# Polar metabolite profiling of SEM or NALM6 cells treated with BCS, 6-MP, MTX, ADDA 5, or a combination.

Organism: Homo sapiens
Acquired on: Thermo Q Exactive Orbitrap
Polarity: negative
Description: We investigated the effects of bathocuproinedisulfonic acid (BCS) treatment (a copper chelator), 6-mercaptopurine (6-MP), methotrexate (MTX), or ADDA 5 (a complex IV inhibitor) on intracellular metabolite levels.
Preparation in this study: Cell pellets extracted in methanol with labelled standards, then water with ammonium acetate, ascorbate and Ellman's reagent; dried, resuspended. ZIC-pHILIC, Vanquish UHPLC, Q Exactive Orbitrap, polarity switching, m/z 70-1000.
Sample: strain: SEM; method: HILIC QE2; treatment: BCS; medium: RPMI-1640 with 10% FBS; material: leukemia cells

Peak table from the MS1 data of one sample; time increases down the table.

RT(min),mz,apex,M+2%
8.24,367.988,2.1e5,-
8.25,339.074,2.2e6,-
8.25,163.019,1.4e6,-
8.25,338.062,1.3e6,-
8.25,117.021,1.2e6,-
8.25,349.039,1.1e6,-
8.25,338.077,5.0e5,-
8.25,135.072,4.5e5,-
8.25,418.996,3.6e5,-
8.25,155.994,3.3e5,-
8.25,371.029,3.1e5,-
8.25,307.030,2.9e5,-
8.25,292.087,2.5e5,-
8.25,325.058,2.0e5,-
8.27,351.055,2.2e5,-
8.27,211.002,1.6e6,-
8.27,329.073,9.9e5,-
8.27,273.073,6.2e5,-
8.27,262.062,5.4e5,-
8.27,341.975,4.8e5,-
8.27,343.034,4.2e5,-
8.27,185.970,4.1e5,-
8.27,101.005,4.0e5,-
8.27,106.997,3.7e5,-
8.27,102.977,3.2e5,-
8.27,176.057,2.4e5,-
8.27,226.047,1.9e5,-
8.27,331.078,1.8e5,-
8.29,263.058,2.4e6,-
8.29,341.018,2.1e6,6
8.29,316.991,2.1e6,-
8.29,487.040,5.9e5,-
8.29,459.045,4.1e5,-
8.30,104.007,2.6e6,-
8.30,87.009,2.2e6,-
8.30,89.024,2.0e6,-
8.30,71.014,1.7e6,-
8.30,117.021,1.7e6,-
8.30,291.083,1.6e6,-
8.30,321.046,9.5e5,-
8.30,355.052,9.0e5,-
8.30,299.062,8.2e5,-
8.30,105.009,6.3e5,-
8.30,202.036,6.0e5,-
8.30,295.013,5.6e5,-
8.30,103.008,4.9e5,-
8.30,103.032,3.1e5,-
8.30,515.035,2.8e5,-
8.30,353.019,2.5e5,-
8.30,325.024,2.1e5,-
8.30,185.988,2.1e5,-
8.30,342.980,2.0e5,-
8.30,567.049,2.0e5,-
8.30,198.986,1.9e5,-
8.30,394.009,1.9e5,-
8.30,279.179,1.8e5,-
8.30,641.018,1.8e5,-
8.30,331.555,1.7e5,-
8.32,313.023,1.4e6,-
8.32,141.021,4.4e5,-
8.32,318.083,3.5e5,-
8.32,271.067,3.3e5,-
8.32,215.068,3.1e5,-
8.32,164.986,3.0e5,-
8.32,354.068,3.0e5,-
8.32,172.026,2.9e5,-
8.32,204.016,2.6e5,-
8.32,108.005,2.5e5,-
8.32,247.027,2.3e5,-
8.32,397.009,1.8e5,-
8.32,411.051,1.7e5,-
8.34,318.987,1.9e5,-
8.35,134.990,1.3e6,-
8.35,135.038,1.1e6,-
8.35,664.119,9.9e5,10
8.35,356.110,4.1e5,-
8.35,185.010,3.9e5,-
8.35,391.001,2.8e5,-
8.35,264.061,2.6e5,-
8.35,203.038,2.6e5,-
8.35,91.022,2.6e5,-
8.35,136.041,2.4e5,-
8.37,160.993,2.0e6,-
8.37,357.058,1.7e6,-
8.37,130.982,3.6e5,-
8.37,259.057,3.5e5,-
8.37,88.988,3.1e5,-
8.37,147.058,3.0e5,-
8.37,183.078,3.0e5,-
8.37,177.041,2.3e5,-
8.37,220.984,1.9e5,-
8.37,352.057,1.9e5,-
8.39,174.042,1.1e6,-
8.39,165.068,7.6e5,-
8.39,154.016,6.7e5,-
8.39,189.041,4.7e5,-
8.39,156.031,3.6e5,-
8.39,163.080,3.2e5,-
8.39,330.047,3.0e5,-
8.42,88.040,2.9e6,-
8.42,281.051,2.4e6,-
8.42,348.057,1.2e6,-
8.42,263.041,7.6e5,-
8.42,302.052,6.3e5,-
8.42,208.986,6.2e5,-
8.42,96.970,5.9e5,-
8.42,163.052,3.8e5,-
8.42,125.026,2.7e5,-
8.42,136.005,2.0e5,-
8.42,199.037,1.9e5,-
8.44,230.067,9.5e5,-
8.44,334.059,7.0e5,-
8.44,158.995,3.7e5,-
8.44,347.062,2.6e5,-
8.44,153.021,2.0e5,-
8.44,241.047,2.0e5,-
8.44,140.037,2.0e5,-
8.44,383.064,2.0e5,-
8.44,321.027,1.9e5,-
8.44,317.051,1.7e5,-
8.46,353.053,9.9e5,-
8.46,361.058,1.8e5,-
8.47,262.057,1.3e6,-
8.47,118.052,9.8e5,-
8.47,286.057,8.3e5,-
8.47,323.043,7.2e5,-
8.47,200.021,5.5e5,-
8.47,319.048,5.0e5,-
8.47,350.054,3.6e5,-
8.47,261.072,2.7e5,-
8.47,321.066,2.6e5,-
8.47,285.049,2.6e5,-
8.47,245.078,2.5e5,-
8.47,244.046,2.5e5,-
8.47,128.000,2.5e5,-
8.47,331.067,2.0e5,-
8.47,322.047,1.9e5,-
8.47,397.043,1.7e5,-
8.49,351.038,1.1e6,-
8.49,288.041,6.3e5,-
8.49,305.032,2.1e5,-
8.49,364.069,1.9e5,-
8.49,350.042,1.8e5,-
8.49,88.004,3.0e6,-
8.49,381.048,2.5e6,-
8.49,145.007,2.2e6,-
8.49,290.099,2.1e6,-
8.49,291.053,1.9e6,-
8.49,362.041,1.5e6,-
8.49,316.068,1.5e6,-
8.49,160.026,1.3e6,-
8.49,380.064,1.0e6,-
8.49,152.990,9.4e5,-
8.49,275.013,8.5e5,-
8.49,276.987,7.4e5,-
8.49,362.054,6.9e5,-
8.49,155.001,6.9e5,-
8.49,426.937,6.7e5,-
8.49,316.036,6.5e5,-
8.49,358.039,5.9e5,37
8.49,292.067,5.6e5,-
8.49,319.078,5.1e5,-
8.49,100.040,5.1e5,-
8.49,260.992,4.8e5,-
8.49,379.069,4.8e5,-
8.49,380.052,4.6e5,-
8.49,217.036,4.0e5,-
8.49,378.049,3.6e5,-
8.49,213.982,3.5e5,-
8.49,275.041,3.5e5,-
8.49,477.069,3.4e5,-
8.49,196.986,3.3e5,-
8.49,495.080,3.1e5,-
8.49,277.943,2.8e5,-
8.49,255.062,2.7e5,-
8.49,126.021,2.6e5,-
8.49,293.176,2.6e5,-
8.49,337.088,2.6e5,-
8.49,350.072,2.5e5,-
8.49,243.051,2.5e5,-
8.49,352.069,2.5e5,-
8.49,210.983,2.5e5,-
8.49,247.994,2.4e5,-
8.49,465.070,2.3e5,-
8.49,229.959,2.2e5,-
8.49,331.029,2.2e5,-
8.49,233.031,2.0e5,-
8.49,332.062,1.9e5,-
8.49,262.063,1.9e5,-
8.49,333.018,1.8e5,-
8.49,407.028,1.7e5,-
8.49,469.030,1.7e5,-
8.49,373.078,1.6e5,-
8.52,144.008,3.0e6,-
8.52,317.032,2.9e6,-
8.52,235.046,1.3e6,-
8.52,127.005,1.1e6,-
8.52,229.977,8.8e5,-
8.52,375.998,5.5e5,-
8.52,202.974,5.3e5,-
8.52,293.040,4.5e5,-
8.52,353.072,4.4e5,-
8.52,222.992,3.9e5,-
8.52,435.059,3.5e5,-
8.52,333.027,3.3e5,-
8.52,283.987,3.3e5,-
8.52,309.083,3.0e5,-
8.52,403.061,2.6e5,-
8.52,198.022,2.6e5,-
8.52,217.083,2.6e5,-
8.52,232.047,2.5e5,-
8.52,333.063,2.5e5,-
8.52,466.084,2.5e5,-
8.52,305.015,2.2e5,-
8.52,297.006,2.2e5,-
8.52,407.064,2.1e5,-
8.52,303.055,1.9e5,-
8.52,328.992,1.7e5,-
8.52,318.052,1.7e5,-
8.54,313.018,6.6e5,52
8.54,344.043,5.1e5,-
8.54,423.005,1.8e5,-
8.54,320.062,2.5e6,-
8.54,182.010,1.8e6,-
8.54,298.025,1.2e6,-
8.54,390.049,1.1e6,-
8.54,249.025,8.9e5,-
8.54,389.053,5.0e5,-
8.54,100.012,3.0e5,-
8.54,463.055,2.1e5,-
8.54,347.043,1.9e5,-
8.54,448.074,1.8e5,-
8.54,447.059,1.7e5,-
8.54,405.048,1.7e5,-
8.56,379.033,2.3e6,2
8.56,344.031,1.4e6,-
8.56,409.043,9.4e5,-
8.56,301.037,4.8e5,-
8.56,361.022,3.7e5,-
8.56,408.059,3.5e5,-
8.57,182.989,1.7e6,-
8.57,247.046,1.2e6,-
8.57,148.023,8.4e5,-
8.57,88.012,5.3e5,-
8.57,216.994,4.7e5,-
8.57,86.001,4.2e5,-
8.57,506.981,3.6e5,-
8.57,307.031,2.6e5,-
8.57,352.052,2.6e5,-
8.57,343.047,2.3e5,-
8.57,523.075,2.0e5,-
8.57,395.063,1.8e5,-
8.57,493.065,1.8e5,-
8.57,420.059,1.7e5,-
8.58,406.044,4.6e5,67
8.59,214.997,1.2e6,-
8.59,378.036,5.7e5,-
8.59,226.013,5.6e5,-
8.59,98.967,4.2e5,-
8.59,512.089,4.0e5,-
8.59,371.046,3.4e5,-
8.59,405.068,3.0e5,-
8.59,339.057,2.8e5,-
8.59,359.024,2.7e5,-
8.59,289.029,2.5e5,-
8.59,422.004,2.3e5,-
8.59,365.043,2.2e5,-
8.59,439.073,2.1e5,-
8.59,529.143,1.7e5,-
8.61,281.028,2.1e5,-
8.61,145.024,2.9e6,-
8.61,145.025,1.8e6,-
8.61,134.047,5.3e5,-
8.61,405.029,3.5e5,-
8.61,304.067,3.2e5,-
8.61,124.989,2.8e5,-
8.61,586.993,2.5e5,-
8.61,293.176,2.4e5,-
8.61,395.083,2.4e5,-
8.61,297.023,2.2e5,-
8.61,228.010,2.1e5,-
8.61,255.063,1.7e5,-
8.64,143.000,3.1e6,-
8.64,308.099,9.3e5,-
8.64,215.033,6.7e5,-
8.64,193.024,5.3e5,-
8.64,400.069,3.0e5,-
8.64,183.007,2.5e5,-
8.64,264.072,2.5e5,-
8.64,201.018,2.0e5,-
8.66,323.062,1.6e6,-
8.66,228.994,9.8e5,-
8.66,96.970,9.1e5,-
8.66,401.066,8.0e5,-
8.66,515.089,2.8e5,-
8.66,423.059,2.1e5,-
8.66,500.126,1.9e5,-
8.69,144.970,1.1e6,-
8.69,231.051,9.8e5,-
8.69,423.090,8.4e5,-
8.69,393.079,4.0e5,-
8.69,123.063,4.0e5,-
8.69,325.041,2.2e5,-
8.69,144.003,2.2e5,-
8.69,309.102,1.8e5,-
8.71,395.064,2.4e5,-
8.71,226.997,3.0e6,-
8.71,364.057,2.2e6,-
8.71,141.032,1.8e6,-
8.71,319.048,5.3e5,-
8.71,123.021,3.8e5,-
8.71,210.984,2.8e5,-
8.71,114.021,2.0e5,-
8.71,448.123,1.7e5,-
8.74,242.080,1.0e6,-
8.74,484.019,2.7e5,-
8.74,333.046,2.3e5,-
8.74,562.954,2.1e5,-
8.74,487.094,1.8e5,-
8.76,439.148,6.7e5,-
8.76,311.062,1.7e6,-
8.76,305.052,1.2e6,-
8.76,234.062,7.4e5,-
8.76,308.067,7.0e5,-
8.76,179.021,6.7e5,-
8.76,375.086,6.5e5,-
8.76,336.063,5.6e5,-
8.76,143.036,4.8e5,-
8.76,139.053,4.8e5,-
8.76,165.032,4.2e5,-
8.76,211.002,4.0e5,-
8.76,292.074,3.6e5,53
8.76,307.031,3.1e5,-
8.76,237.062,2.9e5,-
8.76,155.001,2.7e5,-
8.76,432.061,2.3e5,-
8.76,402.117,1.9e5,-
8.79,309.064,3.0e6,-
8.79,130.052,2.4e6,-
8.79,337.059,2.1e6,-
8.79,369.085,1.1e6,-
8.79,125.026,1.1e6,-
8.79,139.986,8.7e5,-
8.79,155.036,7.6e5,-
8.79,233.067,6.4e5,-
8.79,357.068,4.7e5,-
8.79,391.088,4.6e5,-
8.79,318.096,4.3e5,-
8.79,373.044,3.7e5,-
8.79,664.119,3.7e5,-
8.79,294.083,3.7e5,-
8.79,368.089,3.4e5,-
8.79,422.143,3.1e5,-
8.79,352.057,3.1e5,-
8.79,137.026,2.9e5,-
8.79,331.088,2.6e5,-
8.79,110.026,2.5e5,-
8.79,295.067,2.4e5,-
8.79,74.025,2.1e5,-
8.79,451.090,2.0e5,-
8.79,223.000,2.0e5,-
8.79,173.046,2.0e5,-
8.79,345.067,1.8e5,-
8.79,177.041,1.8e5,-
8.79,122.026,1.7e5,-
8.79,156.014,1.7e5,-
8.79,125.008,1.7e5,-
8.80,353.053,1.2e6,-
8.80,355.034,2.3e5,-
8.81,171.007,1.2e6,-
8.81,75.009,1.1e6,-
8.81,353.070,7.7e5,-
8.81,215.057,7.2e5,-
8.81,280.029,6.0e5,-
8.81,256.096,5.9e5,-
8.81,185.113,2.1e5,-
8.81,373.014,1.8e5,-
8.83,291.072,1.7e6,-
8.83,284.041,4.3e5,-
8.83,197.023,3.9e5,-
8.83,469.101,3.0e5,-
8.83,172.026,2.4e5,-
8.83,248.078,2.3e5,-
8.83,138.987,2.2e5,-
8.83,407.083,2.1e5,-
8.83,186.042,2.1e5,-
8.83,384.068,1.8e5,-
8.83,167.006,1.7e5,-
8.85,310.067,2.8e5,-
8.86,165.035,8.8e5,-
8.86,154.063,6.2e5,-
8.86,124.000,4.5e5,-
8.86,187.023,4.0e5,-
8.86,252.034,3.9e5,-
8.86,141.021,3.6e5,-
8.86,251.077,3.3e5,-
8.86,193.036,3.2e5,-
8.86,159.031,2.7e5,-
8.86,166.055,2.5e5,-
8.86,312.065,2.2e5,-
